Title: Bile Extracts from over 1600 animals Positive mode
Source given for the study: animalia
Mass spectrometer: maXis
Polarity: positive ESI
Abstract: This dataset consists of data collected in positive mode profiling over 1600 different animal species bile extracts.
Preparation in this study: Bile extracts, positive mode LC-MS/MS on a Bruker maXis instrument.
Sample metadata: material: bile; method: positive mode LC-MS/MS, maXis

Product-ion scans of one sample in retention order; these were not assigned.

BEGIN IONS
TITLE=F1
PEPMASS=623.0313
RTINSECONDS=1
540.0074 100
623.0306 93
477.9879 38
558.0148 33
393.9681 22
455.9843 22
475.9934 21
413.9756 14
415.9726 12
541.0071 12
351.9614 11
331.9509 11
457.9825 8
289.9421 7
353.9506 6
287.9467 5
125.9913 5
478.9852 4
269.9342 4
290.9287 4
559.0175 4
352.9370 4
333.9499 4
END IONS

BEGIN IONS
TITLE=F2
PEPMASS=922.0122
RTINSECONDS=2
922.0121 100
789.9911 5
622.0246 3
756.0305 2
301.1535 2
END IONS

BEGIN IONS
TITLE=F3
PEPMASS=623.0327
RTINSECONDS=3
540.0036 100
623.0316 93
477.9877 39
558.0175 31
475.9916 25
393.9699 23
455.9874 22
413.9758 16
331.9549 14
415.9706 13
351.9586 13
541.0098 11
289.9442 8
457.9816 7
478.9888 6
395.9648 5
373.9611 5
353.9547 5
352.9398 5
287.9482 5
269.9376 4
329.9574 4
559.0231 4
125.9909 4
245.9389 4
END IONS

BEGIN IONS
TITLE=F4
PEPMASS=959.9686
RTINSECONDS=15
296.0642 100
280.0900 73
226.9517 52
221.0216 45
104.1066 34
242.9237 31
236.9929 18
258.9038 17
281.0957 14
362.9164 12
258.8814 11
446.8924 10
158.9615 9
378.8936 9
430.8644 9
310.9164 8
514.8837 8
122.9258 8
352.8976 8
106.9510 7
260.8955 7
271.9535 7
216.9241 7
692.8270 7
430.9070 7
181.0046 6
514.8434 6
297.0698 6
262.0742 6
190.9127 6
250.8723 6
298.0640 5
192.9047 5
708.8442 5
702.8307 5
273.9422 5
END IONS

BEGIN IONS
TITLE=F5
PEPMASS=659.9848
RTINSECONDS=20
280.0896 100
259.0284 59
221.0171 52
296.0641 45
275.0110 32
421.0219 28
134.9988 23
346.9655 22
104.1077 22
495.0864 17
236.9914 15
184.9835 15
260.0277 14
296.9882 13
176.0296 12
200.9576 12
150.9750 11
280.0471 10
437.0099 10
359.0289 10
198.9699 10
247.0003 10
151.0001 9
219.0188 9
212.0496 8
281.0684 8
375.9758 8
374.9483 8
104.0857 8
246.0159 8
222.0084 8
450.0313 8
203.0458 8
388.0179 8
307.0389 7
211.9954 7
END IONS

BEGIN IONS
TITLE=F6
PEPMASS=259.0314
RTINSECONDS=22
198.9754 100
184.0710 100
124.9990 78
104.1053 50
124.9371 26
216.9850 24
98.9830 20
259.0293 13
142.9477 10
112.0517 8
184.9962 8
185.0782 8
166.0633 7
105.1102 5
152.0791 5
END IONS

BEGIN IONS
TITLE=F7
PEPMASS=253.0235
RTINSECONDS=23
136.0619 100
137.0647 23
195.1105 20
167.1159 17
194.1311 10
194.1119 10
123.0565 7
149.0168 6
119.0013 6
193.0045 5
104.1118 5
130.0419 5
119.0335 4
106.0629 4
123.0972 4
165.0980 4
190.9776 4
120.0812 4
135.9744 4
142.0811 4
198.0509 4
END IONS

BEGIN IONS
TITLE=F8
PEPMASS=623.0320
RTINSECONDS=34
540.0062 100
623.0302 93
477.9891 38
558.0170 27
475.9932 27
455.9864 20
393.9720 20
413.9745 16
415.9710 16
540.9998 12
331.9498 10
351.9626 10
289.9468 9
353.9548 8
457.9870 8
539.8967 7
333.9494 6
125.9923 6
287.9442 5
395.9521 5
411.9739 4
291.9350 4
559.0169 4
292.9249 4
478.9863 4
274.9315 4
371.9687 4
END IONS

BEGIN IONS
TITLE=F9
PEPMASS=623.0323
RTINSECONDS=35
540.0077 100
623.0287 97
477.9881 43
558.0167 41
475.9910 26
413.9767 21
393.9670 20
455.9827 20
331.9498 18
415.9704 16
541.0070 14
351.9590 13
457.9845 10
478.9948 8
290.9281 7
204.9769 6
353.9446 6
395.9621 6
289.9402 6
333.9522 6
354.9379 6
519.9917 5
274.9273 5
287.9481 5
559.0121 5
291.9339 5
494.0138 5
311.9444 5
309.9458 5
125.9939 4
245.9356 4
415.9026 4
329.9611 4
END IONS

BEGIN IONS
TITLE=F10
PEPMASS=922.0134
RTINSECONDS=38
922.0137 100
280.0942 27
221.0144 9
236.9980 8
281.0840 8
789.9951 7
296.0721 6
280.0662 6
453.9508 6
307.0557 5
561.0969 5
295.9928 5
END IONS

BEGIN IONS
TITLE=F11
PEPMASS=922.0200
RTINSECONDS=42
922.0168 100
280.0931 14
104.1064 7
296.0698 6
563.1180 6
359.0320 5
271.9940 5
200.0591 5
221.0139 5
445.1336 5
END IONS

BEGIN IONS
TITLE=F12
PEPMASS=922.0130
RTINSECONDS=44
922.0075 100
280.0894 15
296.0549 9
297.0719 8
347.9989 6
350.0115 5
348.9567 5
622.0428 5
221.0252 5
258.1160 5
298.0635 5
104.1098 5
263.0613 5
END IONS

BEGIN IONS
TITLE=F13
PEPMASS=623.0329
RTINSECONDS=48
540.0043 100
623.0321 93
558.0173 34
477.9888 34
393.9702 26
475.9918 22
331.9534 17
455.9868 15
415.9706 14
413.9800 13
541.0107 12
351.9564 12
289.9373 8
539.9201 7
353.9501 6
457.9858 6
291.9392 6
333.9507 6
373.9668 5
329.9634 5
478.9785 5
455.9398 4
395.9625 4
371.9653 4
END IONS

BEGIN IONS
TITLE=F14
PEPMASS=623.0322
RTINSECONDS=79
540.0059 100
623.0320 82
477.9901 42
558.0162 34
475.9932 25
393.9710 24
455.9869 20
413.9768 17
415.9750 13
331.9541 11
351.9609 11
541.0091 11
457.9832 9
353.9520 7
269.9366 7
289.9456 6
290.9253 6
287.9484 5
478.9850 5
395.9694 5
125.9911 4
329.9573 4
END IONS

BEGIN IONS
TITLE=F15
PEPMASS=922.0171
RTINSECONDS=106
922.0198 100
414.0971 3
309.0724 3
568.5742 3
225.0121 3
364.0428 3
795.1544 3
400.9517 3
END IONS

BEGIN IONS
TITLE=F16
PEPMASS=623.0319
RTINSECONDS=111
623.0311 100
540.0070 97
477.9894 36
558.0164 33
475.9902 25
393.9703 24
455.9866 23
413.9767 18
415.9716 16
541.0081 13
331.9521 13
351.9593 9
289.9449 8
457.9827 7
353.9565 5
395.9652 5
333.9485 5
478.9881 5
245.9348 5
559.0124 4
269.9355 4
287.9478 4
391.9698 4
411.9864 4
329.9619 4
END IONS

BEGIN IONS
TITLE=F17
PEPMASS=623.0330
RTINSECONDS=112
540.0071 100
623.0320 92
477.9906 44
558.0183 41
475.9967 27
393.9689 23
455.9902 19
413.9769 15
415.9702 14
331.9548 12
351.9597 11
541.0139 10
289.9407 9
457.9849 8
559.0239 7
353.9532 5
287.9486 5
478.9884 4
352.9472 4
311.9478 4
333.9534 4
125.9900 4
290.9239 4
END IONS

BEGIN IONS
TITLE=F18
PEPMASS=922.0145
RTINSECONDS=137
922.0209 100
677.9846 4
789.9811 4
530.1337 4
789.9322 4
618.9070 3
373.9428 2
730.7174 2
307.0221 2
END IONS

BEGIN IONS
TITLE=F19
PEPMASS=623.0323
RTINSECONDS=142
540.0058 100
623.0314 93
477.9888 38
558.0151 34
475.9919 24
455.9886 22
393.9710 21
415.9701 16
413.9731 13
331.9513 13
541.0088 11
351.9611 11
457.9834 7
289.9427 7
269.9354 6
333.9484 5
478.9841 5
291.9384 5
329.9607 5
290.9280 5
287.9471 5
353.9557 5
395.9610 4
373.9617 4
352.9448 4
559.0240 4
END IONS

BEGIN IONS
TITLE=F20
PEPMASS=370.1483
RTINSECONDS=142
138.0894 100
194.1170 72
121.0648 49
121.0321 12
139.0957 9
298.0040 8
138.0618 8
242.0237 7
243.0684 7
139.9779 7
251.0317 6
177.0647 6
168.0688 6
255.0338 6
215.1048 5
273.1482 5
281.0000 5
299.0327 5
103.0405 5
193.0061 5
316.0438 5
END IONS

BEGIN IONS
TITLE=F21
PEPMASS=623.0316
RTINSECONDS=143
540.0054 100
623.0311 93
477.9893 43
558.0181 32
455.9867 26
475.9941 23
393.9707 22
413.9762 17
541.0042 12
415.9739 12
331.9514 11
351.9572 9
289.9457 8
457.9788 6
269.9375 5
290.9260 5
353.9574 5
478.9821 5
373.9688 5
204.9726 5
559.0203 5
287.9489 4
END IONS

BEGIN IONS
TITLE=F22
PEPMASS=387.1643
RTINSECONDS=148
133.0635 100
175.1112 51
193.1224 17
107.0469 15
134.0679 9
175.0773 8
141.0182 7
176.1136 6
147.0781 6
327.0775 5
105.0717 5
157.0747 5
END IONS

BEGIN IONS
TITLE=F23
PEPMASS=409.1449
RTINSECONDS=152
233.1146 100
234.1129 17
233.0619 13
231.1033 13
215.0752 12
231.0887 9
165.0685 9
199.0086 9
165.0901 8
235.0878 7
224.0800 7
327.0821 6
120.1242 6
360.2415 6
241.1403 5
167.0729 5
166.0997 5
178.1103 5
273.1589 5
293.0111 5
371.0707 5
175.1110 5
338.0810 5
324.0294 5
357.1683 5
308.1252 5
END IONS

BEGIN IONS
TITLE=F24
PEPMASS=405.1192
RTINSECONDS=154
165.0907 100
229.0912 28
137.0603 25
175.1148 17
133.0625 16
166.0934 9
231.1039 7
163.0751 5
105.0722 4
END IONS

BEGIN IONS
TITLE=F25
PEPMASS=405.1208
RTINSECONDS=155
165.0913 100
229.0893 38
137.0611 27
133.0650 15
163.0735 7
166.0971 7
175.1123 6
231.1019 6
230.0898 4
END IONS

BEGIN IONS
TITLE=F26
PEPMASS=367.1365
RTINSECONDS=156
133.0636 100
105.0702 13
193.0450 13
133.0263 11
185.0511 11
141.0207 10
182.0857 9
157.0585 8
211.1043 8
299.1205 7
121.0683 6
163.0579 6
226.1157 6
231.0658 6
119.0667 6
191.1102 6
123.0510 6
148.0813 6
191.0355 6
97.9833 6
175.1127 6
188.1141 6
320.1081 5
136.0732 5
227.0759 5
243.1081 5
331.1254 5
173.0958 5
174.0934 5
169.1038 5
193.1584 5
255.0818 5
311.1388 5
END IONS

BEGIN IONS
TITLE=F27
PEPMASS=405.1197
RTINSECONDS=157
165.0899 100
229.0883 41
137.0594 24
166.0939 11
133.0639 10
163.0751 9
175.1141 7
230.0932 6
107.0504 5
138.0642 5
193.1276 4
END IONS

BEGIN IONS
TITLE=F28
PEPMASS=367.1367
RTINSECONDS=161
133.0647 100
141.0185 26
191.1037 10
134.0672 10
105.0718 7
140.9976 6
241.0957 6
157.0688 5
193.0501 5
142.0185 4
END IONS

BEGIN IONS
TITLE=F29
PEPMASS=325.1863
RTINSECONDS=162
194.1178 100
182.0906 73
132.0746 44
166.1209 28
251.0421 22
233.0379 20
182.0494 19
195.1169 16
181.1000 15
191.0819 13
136.0860 13
323.1646 11
132.0511 10
208.0323 10
152.0583 9
228.0946 9
325.1904 9
183.1003 9
164.0668 9
171.0778 9
200.0996 9
175.0877 8
107.0880 7
152.1063 7
180.0682 7
229.0427 6
153.0689 6
110.0610 6
194.0571 6
138.1231 6
192.1134 6
96.0429 5
163.0863 5
307.1636 5
182.0233 5
209.0410 5
END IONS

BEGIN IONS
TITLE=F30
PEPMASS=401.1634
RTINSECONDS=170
401.1673 100
355.1606 52
297.1531 19
251.1471 18
355.1131 16
146.0434 16
356.1602 14
137.0871 10
133.0638 10
254.0672 9
182.0913 8
298.1595 8
280.1555 8
299.0990 8
313.1256 8
141.0165 8
341.1385 7
165.1050 7
146.0084 7
291.1377 7
177.0745 7
107.0485 7
197.1200 7
311.1912 6
333.9801 6
119.1132 6
185.0714 6
132.0983 6
287.0908 6
197.0793 6
249.0978 6
195.0864 6
208.0793 6
252.1656 6
226.0988 6
133.0948 5
END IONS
